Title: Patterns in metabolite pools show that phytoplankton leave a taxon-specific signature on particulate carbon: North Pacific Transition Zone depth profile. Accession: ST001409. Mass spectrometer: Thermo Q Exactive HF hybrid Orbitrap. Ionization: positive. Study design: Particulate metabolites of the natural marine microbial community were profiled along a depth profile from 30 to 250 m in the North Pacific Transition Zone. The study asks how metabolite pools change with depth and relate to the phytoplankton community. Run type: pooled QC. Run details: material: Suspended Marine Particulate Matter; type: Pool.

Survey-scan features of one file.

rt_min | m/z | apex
5.90 | 328.202 | 3.4e4
5.91 | 135.097 | 1.2e5
5.91 | 210.124 | 3.2e4
5.93 | 366.210 | 4.0e4
5.94 | 162.076 | 6.3e4
5.94 | 447.161 | 6.0e4
5.94 | 201.113 | 3.5e4
5.94 | 226.180 | 3.2e4
5.94 | 318.170 | 3.1e4
5.96 | 144.081 | 6.5e4
5.96 | 166.117 | 3.7e4
5.97 | 161.096 | 3.8e4
5.97 | 190.050 | 3.5e4
5.99 | 218.139 | 2.2e5
5.99 | 377.174 | 5.4e4
5.99 | 167.118 | 4.6e4
5.99 | 153.139 | 3.9e4
5.99 | 187.097 | 3.9e4
6.00 | 251.985 | 3.2e4
6.02 | 128.131 | 1.2e5
6.02 | 114.128 | 5.5e4
6.02 | 200.128 | 4.2e4
6.02 | 73.077 | 3.7e4
6.02 | 207.113 | 3.6e4
6.02 | 144.077 | 3.4e4
6.03 | 103.055 | 1.6e5
6.03 | 149.060 | 6.3e4
6.03 | 406.223 | 4.1e4
6.03 | 416.067 | 3.9e4
6.03 | 256.264 | 3.7e4
6.03 | 167.101 | 3.4e4
6.05 | 343.150 | 1.4e5
6.05 | 100.059 | 5.2e4
6.05 | 62.982 | 3.5e4
6.06 | 174.137 | 2.4e5
6.06 | 136.076 | 4.2e4
6.06 | 284.295 | 3.8e4
6.06 | 278.248 | 3.2e4
6.08 | 186.113 | 4.1e4
6.10 | 126.078 | 1.2e5
6.10 | 256.059 | 3.2e4
6.10 | 353.352 | 3.2e4
6.11 | 138.049 | 4.3e4
6.13 | 131.163 | 4.9e4
6.13 | 314.146 | 4.0e4
6.13 | 328.202 | 3.8e4
6.13 | 226.180 | 3.6e4
6.14 | 174.113 | 4.1e4
6.14 | 242.284 | 3.5e4
6.16 | 192.123 | 1.3e5
6.16 | 399.911 | 8.2e4
6.16 | 551.210 | 8.1e4
6.16 | 220.118 | 7.0e4
6.16 | 89.108 | 3.6e4
6.17 | 332.186 | 5.1e4
6.17 | 240.123 | 3.6e4
6.17 | 262.144 | 3.5e4
6.19 | 211.300 | 3.4e4
6.19 | 212.895 | 3.4e4
6.20 | 164.093 | 4.1e4
6.20 | 242.158 | 3.3e4
6.22 | 213.094 | 1.5e5
6.22 | 166.109 | 4.4e4
6.22 | 99.092 | 4.3e4
6.23 | 240.171 | 4.0e4
6.23 | 100.051 | 3.2e4
6.25 | 343.186 | 4.1e4
6.25 | 166.117 | 3.9e4
6.25 | 221.129 | 3.6e4
6.26 | 126.075 | 7.7e4
6.26 | 416.987 | 4.3e4
6.26 | 230.103 | 3.9e4
6.26 | 154.086 | 3.7e4
6.26 | 112.059 | 3.2e4
6.28 | 214.127 | 3.8e4
6.29 | 93.045 | 3.4e4
6.29 | 150.091 | 3.3e4
6.31 | 169.109 | 3.8e4
6.32 | 188.092 | 1.4e5
6.32 | 172.097 | 3.6e4
6.32 | 201.113 | 3.5e4
6.32 | 154.061 | 3.5e4
6.32 | 115.123 | 3.3e4
6.32 | 155.107 | 3.2e4
6.32 | 156.138 | 3.2e4
6.34 | 188.958 | 3.0e5
6.34 | 84.058 | 9.5e4
6.34 | 124.112 | 4.1e4
6.34 | 71.061 | 4.0e4
6.34 | 229.155 | 3.2e4
6.34 | 609.694 | 3.2e4
6.35 | 136.087 | 2.8e5
6.35 | 165.077 | 2.2e5
6.35 | 195.124 | 6.0e4
6.35 | 96.081 | 4.6e4
6.35 | 202.108 | 4.5e4
6.35 | 108.056 | 4.0e4
6.35 | 183.113 | 3.7e4
6.37 | 155.082 | 2.7e5
6.37 | 397.912 | 8.6e4
6.37 | 380.174 | 7.2e4
6.37 | 563.135 | 6.0e4
6.37 | 504.149 | 4.7e4
6.37 | 114.055 | 4.2e4
6.37 | 105.045 | 4.2e4
6.38 | 150.066 | 6.0e4
6.38 | 352.047 | 5.2e4
6.38 | 114.128 | 5.1e4
6.38 | 73.077 | 3.9e4
6.40 | 195.081 | 2.4e5
6.40 | 204.124 | 4.9e4
6.40 | 148.039 | 4.0e4
6.40 | 209.129 | 3.7e4
6.40 | 166.050 | 3.2e4
6.43 | 115.051 | 4.1e4
6.44 | 89.108 | 3.6e4
6.49 | 244.119 | 4.7e4
6.49 | 284.197 | 3.7e4
6.50 | 247.167 | 1.5e5
6.50 | 139.098 | 5.3e4
6.50 | 144.077 | 4.9e4
6.50 | 104.107 | 4.2e4
6.50 | 774.222 | 4.0e4
6.50 | 190.050 | 3.9e4
6.50 | 240.123 | 3.8e4
6.50 | 189.002 | 3.4e4
6.50 | 242.284 | 3.3e4
6.52 | 142.086 | 1.2e5
6.52 | 240.142 | 8.0e4
6.52 | 113.084 | 5.2e4
6.52 | 126.055 | 4.2e4
6.52 | 196.097 | 4.2e4
6.52 | 208.108 | 3.9e4
6.52 | 165.139 | 3.6e4
6.52 | 186.222 | 3.4e4
6.54 | 153.077 | 1.2e5
6.54 | 138.043 | 6.5e4
6.54 | 210.113 | 5.0e4
6.54 | 184.108 | 4.9e4
6.54 | 609.694 | 4.7e4
6.54 | 170.092 | 4.6e4
6.54 | 356.938 | 4.1e4
6.54 | 330.264 | 3.6e4
6.54 | 284.295 | 3.3e4
6.55 | 138.103 | 9.6e4
6.55 | 182.104 | 5.5e4
6.55 | 316.285 | 4.1e4
6.57 | 226.108 | 4.2e4
6.57 | 100.051 | 3.9e4
6.58 | 229.101 | 6.3e4
6.58 | 275.143 | 5.2e4
6.58 | 210.124 | 3.6e4
6.58 | 154.072 | 3.2e4
6.60 | 113.054 | 1.8e5
6.60 | 211.144 | 6.9e4
6.60 | 136.022 | 5.4e4
6.60 | 173.129 | 4.3e4
6.60 | 122.060 | 4.1e4
6.60 | 203.129 | 3.7e4
6.60 | 135.092 | 3.6e4
6.61 | 113.048 | 4.8e4
6.61 | 230.103 | 3.8e4
6.61 | 94.546 | 3.7e4
6.61 | 92.071 | 3.4e4
6.61 | 140.071 | 3.4e4
6.63 | 261.160 | 6.3e4
6.63 | 158.081 | 5.5e4
6.63 | 274.274 | 3.7e4
6.63 | 328.202 | 3.6e4
6.64 | 227.139 | 8.2e4
6.64 | 250.080 | 5.4e4
6.64 | 218.129 | 4.1e4
6.66 | 455.189 | 1.6e5
6.66 | 224.114 | 5.7e4
6.66 | 504.150 | 4.7e4
6.66 | 152.118 | 4.6e4
6.66 | 193.002 | 4.5e4
6.66 | 182.129 | 4.4e4
6.66 | 200.103 | 3.5e4
6.67 | 238.107 | 2.6e5
6.67 | 439.186 | 2.1e5
6.67 | 225.207 | 1.9e5
6.67 | 101.060 | 6.1e4
6.67 | 578.274 | 5.3e4
6.67 | 243.134 | 4.2e4
6.67 | 169.108 | 3.2e4
6.69 | 213.094 | 1.5e5
6.69 | 176.118 | 3.7e4
6.69 | 139.988 | 3.4e4
6.70 | 76.125 | 7.5e4
6.70 | 177.077 | 5.5e4
6.70 | 439.211 | 3.7e4
6.72 | 440.189 | 5.5e4
6.72 | 105.074 | 5.3e4
6.73 | 198.099 | 2.9e5
6.73 | 414.989 | 1.7e5
6.73 | 416.987 | 7.5e4
6.73 | 242.223 | 6.2e4
6.73 | 253.118 | 4.9e4
6.73 | 336.147 | 4.5e4
